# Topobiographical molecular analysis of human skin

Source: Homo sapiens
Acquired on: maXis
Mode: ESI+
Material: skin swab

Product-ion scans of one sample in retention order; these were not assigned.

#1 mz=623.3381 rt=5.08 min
117.089 (39),
173.131 (34),
175.175 (34),
177.115 (39),
211.094 (54),
219.091 (41),
229.100 (44),
269.267 (64),
286.270 (38),
311.224 (59),
322.990 (38),
327.173 (38),
337.096 (44),
365.135 (36),
548.726 (38),
603.317 (39),
611.490 (36),
621.414 (100)

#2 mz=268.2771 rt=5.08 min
97.067 (14),
123.122 (14),
127.076 (17),
130.052 (25),
135.113 (17),
137.098 (15),
137.131 (16),
141.167 (17),
186.923 (15),
209.079 (14),
233.230 (11),
235.201 (14),
238.254 (100),
239.255 (16),
250.250 (59),
251.204 (16),
251.244 (16)

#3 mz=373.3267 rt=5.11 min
111.081 (6),
124.077 (5),
127.073 (5),
137.098 (7),
145.101 (6),
159.979 (6),
167.146 (5),
193.205 (5),
195.105 (5),
241.239 (5),
254.248 (100),
255.251 (23),
294.267 (6),
327.298 (5),
353.757 (6),
355.217 (5),
371.279 (5),
371.359 (5)

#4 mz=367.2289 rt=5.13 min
93.047 (6),
99.046 (6),
109.069 (6),
135.115 (6),
227.085 (7),
234.119 (4),
238.094 (8),
262.224 (7),
280.154 (7),
306.164 (6),
309.216 (7),
311.186 (6),
322.140 (6),
323.215 (6),
358.172 (7),
364.256 (7),
365.135 (100),
365.189 (7)

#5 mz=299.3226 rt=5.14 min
95.050 (10),
101.070 (9),
159.115 (10),
182.129 (11),
183.142 (10),
190.078 (10),
200.128 (12),
239.164 (39),
239.238 (23),
252.200 (10),
257.247 (83),
258.249 (12),
265.139 (10),
268.262 (100),
269.266 (26),
282.280 (16),
283.286 (11),
297.293 (15)

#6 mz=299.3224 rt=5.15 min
149.057 (9),
187.172 (10),
219.212 (9),
223.201 (8),
237.226 (8),
239.163 (14),
239.236 (11),
242.049 (9),
253.205 (10),
257.247 (71),
258.249 (27),
268.264 (100),
269.267 (36),
275.266 (18),
280.252 (10),
282.276 (18),
297.188 (9),
297.291 (11)

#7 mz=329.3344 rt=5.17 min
91.055 (3),
105.033 (3),
140.099 (2),
149.058 (15),
264.282 (2),
268.264 (100),
269.268 (20),
270.272 (3),
286.284 (6)

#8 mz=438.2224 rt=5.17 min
97.065 (13),
113.135 (15),
121.041 (23),
135.080 (14),
136.083 (17),
213.103 (13),
223.154 (13),
227.136 (14),
245.149 (13),
261.121 (16),
265.182 (13),
280.234 (14),
417.277 (44),
418.272 (17),
419.307 (24),
421.353 (13),
435.286 (100),
436.287 (67)

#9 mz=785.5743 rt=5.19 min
211.207 (2),
268.264 (100),
269.267 (16),
371.327 (91),
372.329 (20),
373.333 (4)

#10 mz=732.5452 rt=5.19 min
177.051 (2),
252.266 (2),
264.275 (2),
282.279 (8),
283.285 (3),
300.289 (5),
316.323 (19),
317.322 (6),
318.300 (100),
319.304 (23),
320.309 (2)

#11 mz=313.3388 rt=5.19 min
91.052 (10),
95.091 (12),
105.032 (12),
109.099 (12),
112.097 (11),
120.101 (12),
149.023 (11),
149.059 (39),
197.113 (12),
227.131 (17),
231.211 (19),
247.036 (12),
268.262 (100),
269.267 (37),
271.123 (11),
287.212 (11),
295.228 (30),
311.166 (11)

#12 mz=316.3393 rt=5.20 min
101.040 (12),
106.036 (12),
111.032 (12),
120.101 (25),
149.061 (79),
191.146 (12),
218.198 (12),
227.122 (24),
229.112 (24),
252.268 (17),
269.263 (33),
279.233 (27),
282.278 (61),
296.229 (16),
300.288 (100),
301.292 (33),
313.321 (21),
314.330 (47)

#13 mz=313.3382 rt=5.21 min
91.054 (20),
102.088 (20),
105.035 (55),
106.086 (35),
141.110 (23),
149.060 (81),
206.129 (24),
229.094 (21),
250.259 (21),
262.260 (23),
268.263 (88),
269.267 (32),
270.181 (22),
277.215 (28),
294.278 (100),
295.225 (56),
295.282 (35),
296.230 (30)

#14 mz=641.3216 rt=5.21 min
133.087 (25),
181.047 (19),
204.076 (19),
209.050 (32),
227.058 (64),
227.129 (44),
245.070 (76),
253.072 (25),
263.077 (100),
326.713 (24),
455.236 (27),
469.252 (20),
523.353 (22),
596.238 (21),
624.111 (24),
625.413 (20),
631.903 (20),
634.875 (20)

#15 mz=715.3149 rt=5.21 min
117.032 (14),
134.105 (7),
137.060 (11),
145.028 (34),
149.060 (8),
177.053 (100),
178.054 (23),
204.110 (12),
247.059 (11),
247.170 (8),
327.156 (31),
353.112 (11),
357.161 (8),
521.214 (9),
530.269 (8),
566.282 (8),
591.218 (11),
592.217 (8)

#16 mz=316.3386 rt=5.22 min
105.035 (31),
106.086 (17),
113.059 (12),
121.033 (14),
123.118 (15),
131.065 (11),
149.060 (100),
207.101 (11),
215.963 (11),
225.070 (11),
237.156 (12),
243.211 (11),
268.248 (13),
269.265 (19),
279.237 (26),
282.137 (14),
300.289 (20),
314.324 (39)

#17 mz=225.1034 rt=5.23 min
105.033 (13),
111.960 (6),
123.116 (8),
128.003 (6),
135.122 (6),
141.023 (9),
165.069 (11),
166.074 (12),
181.062 (11),
187.143 (6),
191.127 (8),
192.998 (6),
194.071 (8),
197.095 (100),
198.098 (19),
206.112 (7),
207.052 (6),
210.064 (6)

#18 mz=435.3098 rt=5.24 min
121.040 (100),
135.083 (35),
144.081 (21),
155.104 (22),
173.130 (21),
254.149 (27),
265.063 (21),
323.176 (23),
356.658 (24),
393.286 (25),
399.249 (24),
403.117 (21),
415.256 (30),
417.274 (94),
418.287 (41),
419.278 (23),
433.220 (30),
433.254 (31)

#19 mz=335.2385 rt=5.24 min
119.018 (63),
149.055 (63),
150.063 (63),
151.070 (73),
163.021 (83),
211.146 (67),
219.100 (93),
247.934 (67),
271.097 (73),
272.086 (77),
274.156 (97),
289.224 (80),
291.192 (63),
292.194 (80),
295.100 (67),
333.195 (87),
333.239 (100)

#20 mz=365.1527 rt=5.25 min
95.046 (44),
105.032 (54),
107.046 (50),
111.047 (54),
117.092 (44),
137.131 (46),
171.105 (42),
201.161 (52),
204.184 (46),
219.224 (44),
243.086 (44),
263.052 (42),
275.201 (100),
340.189 (50),
345.239 (42),
363.160 (56),
363.214 (46),
363.331 (46)

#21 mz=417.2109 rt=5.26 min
119.085 (66),
177.081 (42),
178.087 (36),
207.098 (37),
289.068 (32),
295.151 (36),
297.221 (41),
313.197 (34),
329.872 (34),
347.070 (34),
379.197 (32),
395.315 (32),
415.211 (100),
415.301 (32)

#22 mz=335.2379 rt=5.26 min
91.052 (100),
117.070 (76),
119.088 (96),
127.116 (92),
150.065 (84),
197.121 (88),
199.167 (76),
201.147 (76),
249.995 (88),
251.115 (80),
255.097 (76),
256.172 (80),
281.209 (88),
294.263 (80),
302.219 (88),
308.901 (80),
313.112 (80),
319.118 (92)

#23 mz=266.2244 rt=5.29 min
110.104 (50),
121.029 (50),
125.096 (66),
149.028 (61),
221.121 (53),
233.226 (53),
241.230 (61),
245.087 (66),
249.102 (61),
249.146 (100),
251.206 (39)

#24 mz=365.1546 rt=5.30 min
95.087 (48),
123.045 (52),
128.061 (52),
155.103 (46),
167.988 (41),
173.152 (50),
195.125 (48),
235.207 (41),
237.153 (41),
238.864 (48),
243.095 (46),
247.142 (46),
261.127 (41),
291.226 (48),
345.320 (54),
347.774 (43),
349.240 (46),
363.215 (100)

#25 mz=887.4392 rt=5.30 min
122.065 (59),
136.087 (68),
153.087 (62),
155.073 (79),
227.200 (59),
244.039 (68),
250.916 (59),
303.197 (59),
414.136 (62),
417.168 (59),
426.059 (65),
472.232 (59),
632.153 (62),
759.347 (62),
831.396 (65),
832.669 (79),
884.403 (76),
885.452 (100)

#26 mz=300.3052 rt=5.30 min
108.087 (8),
123.113 (9),
139.074 (8),
143.091 (7),
147.112 (7),
180.152 (7),
195.172 (8),
209.114 (7),
243.100 (14),
252.271 (14),
257.249 (37),
258.248 (12),
264.267 (16),
265.139 (7),
268.262 (14),
275.258 (14),
282.279 (100),
283.281 (30)

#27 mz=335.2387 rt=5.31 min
119.086 (53),
121.097 (51),
133.084 (39),
149.060 (33),
150.064 (45),
161.100 (43),
243.170 (53),
291.114 (45),
307.718 (43),
319.230 (39),
320.238 (41),
333.198 (100)

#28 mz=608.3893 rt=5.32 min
209.087 (9),
210.147 (10),
227.130 (9),
365.137 (100),
365.186 (13),
366.138 (41),
367.142 (10),
367.212 (12),
401.245 (15),
411.708 (9),
415.227 (10),
429.248 (10),
446.376 (9),
448.251 (9),
571.348 (12),
572.347 (12),
577.378 (9),
606.334 (9)

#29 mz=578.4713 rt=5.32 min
109.105 (8),
133.091 (8),
183.169 (8),
199.171 (10),
227.139 (9),
237.156 (11),
244.227 (13),
295.134 (8),
333.198 (13),
335.126 (20),
335.219 (51),
337.105 (100),
338.109 (11),
339.199 (10),
363.217 (10),
413.214 (9),
541.367 (11),
576.315 (12)

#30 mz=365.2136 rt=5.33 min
117.094 (34),
149.021 (36),
167.103 (33),
179.110 (52),
211.094 (33),
220.102 (33),
235.204 (38),
243.098 (40),
256.136 (52),
259.107 (52),
293.207 (34),
299.188 (33),
333.210 (34),
346.681 (41),
363.215 (100),
363.308 (34)

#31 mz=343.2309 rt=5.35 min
94.074 (8),
105.033 (38),
115.075 (100),
116.076 (18),
149.097 (9),
155.106 (11),
163.075 (68),
164.080 (12),
171.099 (14),
175.146 (8),
189.112 (8),
226.138 (9),
229.142 (34),
308.202 (11),
308.293 (25),
325.201 (26),
327.302 (8),
328.324 (14)

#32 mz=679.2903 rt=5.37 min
133.086 (7),
149.059 (11),
168.096 (7),
257.095 (7),
282.281 (10),
283.003 (7),
285.046 (8),
300.290 (8),
315.214 (7),
337.104 (62),
338.107 (14),
365.136 (100),
365.193 (13),
366.140 (26),
367.145 (8),
367.219 (9),
523.119 (8),
677.502 (9)

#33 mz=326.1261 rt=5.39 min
105.034 (100),
110.058 (19),
146.060 (23),
149.060 (69),
150.065 (18),
151.116 (19),
181.038 (19),
209.108 (19),
235.207 (21),
237.217 (19),
242.111 (20),
267.267 (38),
280.264 (36),
281.259 (30),
285.281 (75),
293.211 (19),
303.295 (36),
307.272 (25)

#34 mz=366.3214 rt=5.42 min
88.074 (22),
93.068 (24),
106.086 (61),
109.102 (22),
115.052 (37),
117.070 (22),
119.088 (20),
173.095 (31),
197.077 (20),
221.145 (20),
235.101 (46),
260.165 (20),
273.180 (20),
305.247 (100),
306.252 (42),
329.259 (21),
349.221 (22),
351.301 (22)

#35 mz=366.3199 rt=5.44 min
105.032 (21),
106.086 (28),
109.100 (28),
135.117 (21),
154.075 (21),
161.128 (21),
181.127 (27),
219.178 (22),
249.191 (21),
268.986 (21),
286.290 (20),
301.176 (21),
305.246 (100),
306.116 (24),
306.246 (51),
311.124 (21),
329.243 (21),
350.262 (35)

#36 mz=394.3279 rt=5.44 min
107.071 (16),
110.070 (100),
111.038 (16),
111.056 (17),
111.078 (25),
119.086 (16),
156.076 (63),
161.133 (19),
171.147 (21),
177.089 (16),
231.136 (16),
232.074 (16),
255.088 (18),
325.209 (16),
348.300 (26),
360.245 (16),
376.296 (29),
377.300 (19)

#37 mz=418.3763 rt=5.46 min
100.081 (9),
118.087 (20),
156.174 (86),
157.175 (21),
184.207 (13),
186.186 (29),
187.190 (26),
216.198 (14),
230.212 (20),
260.221 (100),
261.224 (35),
276.215 (56),
277.220 (16),
288.254 (12),
304.246 (24),
372.346 (16),
416.286 (12),
416.337 (19)

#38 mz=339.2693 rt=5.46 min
97.970 (8),
105.033 (5),
116.016 (6),
127.987 (4),
128.936 (4),
133.061 (4),
140.961 (5),
171.097 (5),
203.029 (5),
205.199 (4),
220.140 (5),
231.103 (5),
249.103 (5),
272.933 (5),
302.201 (5),
337.105 (100),
337.192 (5),
337.241 (9)

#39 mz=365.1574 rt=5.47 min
105.066 (53),
145.055 (55),
161.130 (55),
165.084 (58),
186.073 (71),
203.148 (58),
226.208 (55),
276.241 (63),
285.288 (61),
305.254 (55),
313.197 (53),
323.120 (100),
323.162 (74),
325.145 (53),
326.139 (66),
341.133 (82),
349.269 (50),
359.148 (53)

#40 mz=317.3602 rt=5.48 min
97.101 (9),
105.033 (28),
111.117 (8),
125.096 (10),
133.100 (10),
135.124 (6),
149.059 (100),
150.063 (31),
161.133 (8),
171.142 (7),
184.047 (6),
216.144 (6),
217.200 (6),
245.229 (7),
253.246 (9),
263.230 (7),
299.269 (10),
301.279 (6)

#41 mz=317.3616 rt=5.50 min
105.034 (23),
125.113 (7),
143.082 (6),
148.124 (7),
149.060 (100),
150.062 (18),
151.057 (5),
151.098 (6),
164.152 (6),
185.114 (5),
189.134 (7),
191.006 (5),
197.110 (5),
223.061 (13),
225.042 (5),
225.154 (6),
226.035 (6),
258.241 (5)

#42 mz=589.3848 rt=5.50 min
124.079 (11),
136.083 (10),
227.131 (15),
228.128 (14),
269.156 (11),
283.146 (10),
289.142 (100),
290.142 (10),
307.153 (14),
309.167 (15),
324.280 (14),
382.226 (10),
399.234 (24),
415.228 (17),
496.010 (10),
556.352 (13),
569.334 (29),
570.337 (10)

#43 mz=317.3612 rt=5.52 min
94.074 (7),
105.033 (22),
109.103 (12),
113.145 (7),
117.068 (14),
123.118 (8),
123.960 (9),
135.082 (8),
149.059 (100),
150.063 (23),
151.115 (8),
197.135 (9),
210.004 (7),
227.025 (8),
258.241 (8),
277.210 (9),
299.201 (17),
300.203 (8)

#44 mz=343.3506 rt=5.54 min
105.034 (29),
121.101 (7),
133.064 (8),
140.110 (9),
163.076 (85),
164.080 (16),
186.122 (8),
217.951 (8),
255.233 (17),
256.234 (10),
282.280 (100),
283.281 (29),
287.246 (7),
291.197 (18),
291.273 (8),
293.214 (8),
305.261 (8),
326.300 (14)

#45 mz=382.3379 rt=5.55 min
133.085 (47),
146.058 (7),
177.112 (25),
201.105 (7),
207.138 (8),
211.160 (7),
215.204 (28),
222.145 (7),
239.147 (35),
240.153 (10),
259.226 (10),
273.176 (7),
315.198 (7),
321.265 (8),
340.295 (7),
365.290 (100),
366.292 (35),
372.279 (7)

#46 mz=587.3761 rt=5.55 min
107.082 (12),
125.095 (24),
153.089 (18),
227.129 (59),
228.134 (13),
245.140 (14),
289.145 (100),
321.149 (13),
382.228 (16),
397.225 (22),
399.237 (62),
400.246 (19),
415.231 (35),
417.236 (27),
551.313 (16),
553.348 (13),
569.331 (60),
570.334 (22)

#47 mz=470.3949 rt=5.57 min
133.084 (27),
154.932 (6),
171.171 (11),
177.111 (26),
202.047 (6),
212.161 (10),
215.202 (26),
221.135 (9),
259.225 (15),
286.221 (8),
327.200 (15),
328.206 (8),
377.159 (9),
390.755 (7),
409.314 (7),
453.343 (100),
454.339 (24),
467.265 (6)

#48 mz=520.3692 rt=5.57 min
97.104 (6),
105.030 (10),
109.103 (7),
117.087 (7),
124.999 (10),
135.089 (7),
139.112 (8),
151.145 (8),
184.072 (100),
211.133 (6),
245.230 (6),
249.118 (6),
263.232 (11),
338.285 (6),
341.264 (8),
369.251 (8),
404.251 (7),
502.339 (11)

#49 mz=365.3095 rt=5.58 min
101.062 (58),
115.960 (70),
165.079 (58),
171.170 (61),
195.133 (61),
205.162 (58),
207.026 (67),
209.117 (100),
231.142 (61),
231.187 (61),
240.126 (76),
248.200 (73),
303.225 (58),
305.115 (64),
306.116 (58),
320.296 (70),
341.129 (97),
359.151 (73)

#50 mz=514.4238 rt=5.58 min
107.085 (7),
133.084 (22),
171.176 (7),
177.112 (13),
215.202 (14),
216.205 (7),
221.139 (9),
259.227 (24),
260.224 (8),
263.236 (11),
265.163 (7),
275.125 (6),
371.229 (12),
372.229 (6),
497.367 (100),
498.373 (27),
499.372 (7),
500.385 (7)

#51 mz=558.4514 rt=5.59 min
133.085 (16),
167.113 (9),
171.175 (9),
177.111 (12),
199.091 (11),
215.201 (8),
221.134 (8),
222.137 (10),
223.148 (9),
259.229 (18),
333.744 (7),
339.778 (8),
399.183 (7),
415.252 (10),
497.368 (7),
503.365 (7),
541.393 (100),
542.394 (21)

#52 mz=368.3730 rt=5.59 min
116.072 (39),
121.046 (44),
133.087 (48),
141.089 (37),
147.052 (43),
199.170 (43),
207.138 (37),
248.100 (35),
255.119 (39),
267.148 (35),
306.256 (33),
308.297 (74),
324.289 (35),
366.138 (100),
366.236 (35)

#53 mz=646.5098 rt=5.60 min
109.101 (17),
133.083 (24),
177.113 (26),
189.108 (18),
227.129 (27),
245.140 (16),
337.107 (35),
338.103 (16),
415.235 (39),
443.260 (42),
503.305 (17),
595.344 (29),
596.357 (23),
613.353 (38),
614.362 (24),
629.444 (100),
630.447 (48),
631.367 (18)

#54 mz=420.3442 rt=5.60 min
110.071 (76),
119.086 (16),
144.078 (18),
155.085 (40),
156.076 (23),
197.132 (41),
197.163 (17),
198.138 (19),
209.974 (16),
246.206 (25),
253.199 (56),
281.185 (19),
299.204 (17),
320.293 (100),
387.258 (48),
388.259 (22),
402.317 (19),
412.294 (21)

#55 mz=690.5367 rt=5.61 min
134.088 (27),
140.068 (25),
185.125 (24),
197.129 (40),
203.106 (26),
239.089 (25),
243.152 (27),
303.146 (24),
319.225 (27),
325.245 (26),
327.202 (26),
347.279 (40),
371.229 (33),
379.266 (25),
431.287 (26),
543.814 (27),
673.474 (100),
674.481 (46)

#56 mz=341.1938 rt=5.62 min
105.032 (22),
105.071 (8),
115.051 (9),
117.069 (9),
129.067 (9),
133.065 (17),
135.080 (11),
145.065 (8),
161.098 (11),
163.073 (23),
164.080 (9),
173.095 (28),
191.107 (100),
192.109 (27),
317.177 (12),
319.177 (7),
325.143 (41),
339.116 (9)

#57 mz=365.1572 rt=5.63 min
95.081 (6),
134.056 (3),
141.089 (3),
147.119 (4),
149.022 (3),
190.059 (3),
199.167 (3),
223.148 (3),
227.118 (3),
230.194 (4),
231.045 (3),
242.142 (3),
243.098 (4),
267.163 (3),
271.234 (3),
305.248 (3),
363.158 (100),
363.236 (5)

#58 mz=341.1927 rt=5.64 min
105.034 (21),
105.069 (7),
107.048 (12),
133.065 (21),
134.067 (15),
135.082 (16),
161.095 (11),
163.075 (46),
164.079 (9),
173.096 (24),
191.107 (100),
192.110 (16),
229.196 (6),
299.168 (6),
317.175 (9),
325.143 (29),
326.146 (19),
339.117 (8)

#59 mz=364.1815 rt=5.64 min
121.027 (83),
129.133 (100),
149.023 (83),
163.069 (83),
208.075 (87),
223.169 (83),
226.154 (87),
229.148 (83),
306.109 (83),
321.110 (83),
327.242 (74),
336.131 (83),
362.267 (83)

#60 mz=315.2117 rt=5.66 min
105.034 (10),
149.022 (5),
149.060 (55),
150.062 (16),
167.109 (6),
187.114 (8),
205.191 (8),
236.101 (6),
242.046 (5),
245.223 (7),
266.284 (12),
278.285 (6),
279.233 (19),
296.294 (100),
297.295 (23),
298.313 (6),
313.231 (14),
313.319 (10)
